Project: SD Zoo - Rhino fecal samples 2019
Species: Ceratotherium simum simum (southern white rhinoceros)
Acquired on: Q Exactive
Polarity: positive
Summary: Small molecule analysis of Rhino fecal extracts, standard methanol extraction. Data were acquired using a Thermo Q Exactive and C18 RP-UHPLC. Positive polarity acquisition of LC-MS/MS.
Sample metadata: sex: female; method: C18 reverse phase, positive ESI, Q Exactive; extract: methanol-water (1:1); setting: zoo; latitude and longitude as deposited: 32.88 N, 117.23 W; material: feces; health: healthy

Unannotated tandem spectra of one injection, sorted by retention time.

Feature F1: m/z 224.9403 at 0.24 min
134.9993:9 135.9999:3 162.9938:10 163.9950:5 172.9785:6 173.9796:3 190.9890:39 191.9900:18 192.9876:5 200.9733:17 201.9751:13 202.9712:4 214.9563:3 218.9840:100 219.9850:51 220.9818:22 224.9402:14

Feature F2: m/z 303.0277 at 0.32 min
96.9220:9 112.8958:100 114.8932:18 126.0550:7 131.9318:6 172.8857:6 190.9892:13 200.9738:18 213.1228:9 218.9838:65 219.9852:16 225.0349:6 233.0110:47 242.9958:11 261.0061:73 262.0077:10

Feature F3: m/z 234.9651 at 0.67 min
62.9822:7 98.0051:4 113.9645:5 125.9359:6 155.0082:100 156.0108:5 217.0971:7 234.9648:16

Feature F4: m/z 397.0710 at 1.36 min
56.9654:6 105.0337:3 192.0334:64 193.0370:3 210.0440:100 211.0466:4 228.0546:13 236.0233:62 237.0267:4 254.0339:65 255.0374:3 272.0449:4 327.1021:20 397.0707:12

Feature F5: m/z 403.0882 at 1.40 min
105.0337:100 106.0369:4 134.0603:16 162.0552:22 198.0510:4 224.0297:40 282.0706:4 295.1027:18 300.0814:6 339.0926:8 344.0705:10 383.0822:20

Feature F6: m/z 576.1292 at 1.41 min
174.0218:4 192.0334:71 210.0441:98 211.0476:4 218.0121:9 228.0544:12 236.0234:98 237.0268:5 254.0340:100 255.0375:5 272.0429:4 327.1021:37 345.1124:4 353.0824:10 397.0712:93 398.0750:10 415.0819:27 416.0857:4

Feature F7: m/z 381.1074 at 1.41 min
105.0338:18 118.0652:100 194.0663:7 202.0482:23 209.2473:6 311.1242:82 312.1261:12 329.1357:31 330.1365:9

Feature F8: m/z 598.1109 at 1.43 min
77.0797:5 104.8496:6 177.1437:6 258.0055:100 276.0160:44 316.8570:7 338.8902:6 342.8791:6 393.0735:8 419.0531:80 420.0540:12 437.0570:6 541.1983:8

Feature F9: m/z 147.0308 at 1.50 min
91.0542:4 118.0654:4 119.0851:4 124.0151:100 128.0495:16 130.0290:9 142.0256:12 147.0315:3

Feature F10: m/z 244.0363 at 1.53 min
86.0964:6 105.0337:100 106.0370:5 134.0604:18 162.0549:23 198.0501:6 199.0551:5 202.0476:11 203.0503:4 216.0417:4 244.0374:9

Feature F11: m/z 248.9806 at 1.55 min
52.8926:5 61.9012:6 62.9822:21 98.0514:5 105.0337:16 125.9360:18 146.0601:16 169.0237:100 237.0618:6 248.9801:22

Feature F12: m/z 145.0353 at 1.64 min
78.9974:3 97.0079:6 122.0194:100 128.0494:3

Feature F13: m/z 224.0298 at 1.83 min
59.9792:5 93.0698:7 118.0531:5 118.9213:7 124.0762:7 219.0246:13 224.0296:100

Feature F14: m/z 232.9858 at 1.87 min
125.9362:16 153.0289:100 187.0353:3 232.9859:62

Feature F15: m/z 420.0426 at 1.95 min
96.9838:3 128.9733:5 188.0383:6 206.0491:40 224.0592:10 232.0278:9 250.0390:78 251.0429:3 262.9909:4 268.0496:100 269.0526:5 286.0602:6 420.0413:3

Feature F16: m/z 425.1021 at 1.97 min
56.9653:6 96.9836:5 128.9737:8 153.0286:4 177.0223:4 188.0384:12 206.0490:100 224.0597:31 232.0277:11 232.9857:37 250.0390:75 268.0495:84 286.0607:9 307.0599:7 337.1216:11 355.1331:18 381.1133:5 425.1020:45

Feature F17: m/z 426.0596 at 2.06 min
153.0286:11 206.0487:32 207.0517:7 224.0573:6 232.9856:100 233.9891:6 250.0394:31 268.0490:28 337.1233:7 356.1357:7

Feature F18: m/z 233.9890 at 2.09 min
93.8602:4 105.0335:14 125.9362:10 137.1281:4 153.0289:100 154.0322:14 212.0655:5 233.9892:12

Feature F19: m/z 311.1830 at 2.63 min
57.0538:5 76.0398:5 114.0662:11 123.0442:9 179.9631:8 311.1844:100

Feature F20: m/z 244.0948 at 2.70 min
56.0390:5 59.9166:6 74.0690:6 163.0068:6 168.0731:6 181.0168:11 199.0111:6 199.0280:23 244.0951:100

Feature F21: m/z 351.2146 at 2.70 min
56.8991:4 60.0657:4 174.1978:5 188.0165:4 312.8482:5 351.2151:100

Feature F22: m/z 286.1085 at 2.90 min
56.9269:6 67.0387:7 84.0810:10 121.1015:8 144.8342:7 147.1171:13 152.0325:8 229.1436:14 263.1412:7 268.1536:14 286.1085:100

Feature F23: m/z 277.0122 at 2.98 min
64.8951:5 120.0525:7 185.8204:6 197.0551:100 230.0904:16 259.1369:8 277.0124:83

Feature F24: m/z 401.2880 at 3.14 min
64.0937:4 91.8700:5 104.0425:5 383.4097:7 401.2883:100

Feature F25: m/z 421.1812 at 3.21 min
189.1117:5 233.0763:100 234.0794:4 251.0878:10 383.1660:31 384.1691:4 401.1737:14 402.1821:4

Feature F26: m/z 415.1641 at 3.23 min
209.0485:4 227.0591:32 245.0698:100 246.0732:6 263.0804:45 415.1641:25

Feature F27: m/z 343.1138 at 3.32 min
65.0546:6 100.0756:8 172.0566:7 198.2277:7 205.8308:7 226.8978:8 306.1693:8 307.1636:7 324.1792:8 343.1156:100

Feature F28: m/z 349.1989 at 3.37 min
107.0493:5 221.0964:11 222.0986:5 225.0918:9 249.0914:18 250.0942:13 253.0875:8 267.1019:48 268.1051:36 278.0894:5 295.0967:100 296.1001:100 297.1037:8 313.1066:5 314.1091:9 325.0742:9 343.0879:9 349.1987:22

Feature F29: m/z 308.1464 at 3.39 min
79.0546:4 81.0702:6 88.8683:4 93.0698:4 107.0488:5 107.0854:4 109.0644:6 119.0857:4 121.0647:5 145.1021:4 165.8825:4 198.0076:4 251.1248:5 259.9144:4 289.1790:8 290.1747:5 291.1578:8 308.1475:100

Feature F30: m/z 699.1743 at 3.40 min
174.9781:4 209.8632:4 231.0335:6 249.0426:8 280.8005:4 299.0959:4 300.8693:4 325.0752:35 326.0760:4 343.0848:41 369.0180:7 369.0652:100 370.0698:5 387.0753:95 388.0792:12 480.3204:4 651.2823:4 697.4808:4

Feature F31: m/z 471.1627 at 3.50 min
67.9280:4 181.0114:5 199.0211:22 242.0449:4 245.9022:4 295.1306:100 296.1341:12 401.8748:5 420.0914:5

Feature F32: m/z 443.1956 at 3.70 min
160.0971:7 241.0749:26 259.0856:100 260.0889:5 277.0964:47 443.1958:23

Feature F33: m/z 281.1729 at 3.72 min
50.9211:4 84.1070:4 133.0648:14 144.1256:5 241.0758:23 248.0827:6 259.0854:37 263.0700:11 263.1613:5 277.0970:13 281.1725:100

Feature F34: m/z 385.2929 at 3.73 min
60.1641:6 62.6899:5 79.1176:6 119.4030:6 120.8629:6 164.7652:9 204.3603:7 240.4356:7 385.2943:100

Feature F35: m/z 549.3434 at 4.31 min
58.9292:5 73.0032:4 91.1200:5 299.1758:48 300.1834:100 301.1879:12 425.2687:12 520.5878:6 549.3445:22

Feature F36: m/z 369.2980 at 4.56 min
81.0703:7 169.8836:6 369.2981:100

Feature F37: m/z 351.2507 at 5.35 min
227.9775:8 351.2516:100

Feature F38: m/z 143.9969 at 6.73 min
56.9653:12 60.9583:4 61.0079:4 62.9296:5 70.0130:17 79.0182:97 84.9599:100 88.0233:37 93.0576:3 97.0078:7 102.9705:14 103.9558:3 116.0024:4 120.9651:8 120.9806:4 121.9664:39 122.0194:63

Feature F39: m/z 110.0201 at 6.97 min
67.0548:4 72.9374:4 77.9990:13 87.0042:100 88.0044:6 96.0095:8

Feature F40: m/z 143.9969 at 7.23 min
56.9653:8 62.9295:8 64.0448:3 70.0130:18 79.0182:100 84.9599:46 88.0234:33 102.9705:8 103.9559:6 116.0017:4 116.9716:4 118.9677:3 120.9653:6 121.9663:45 122.0192:32
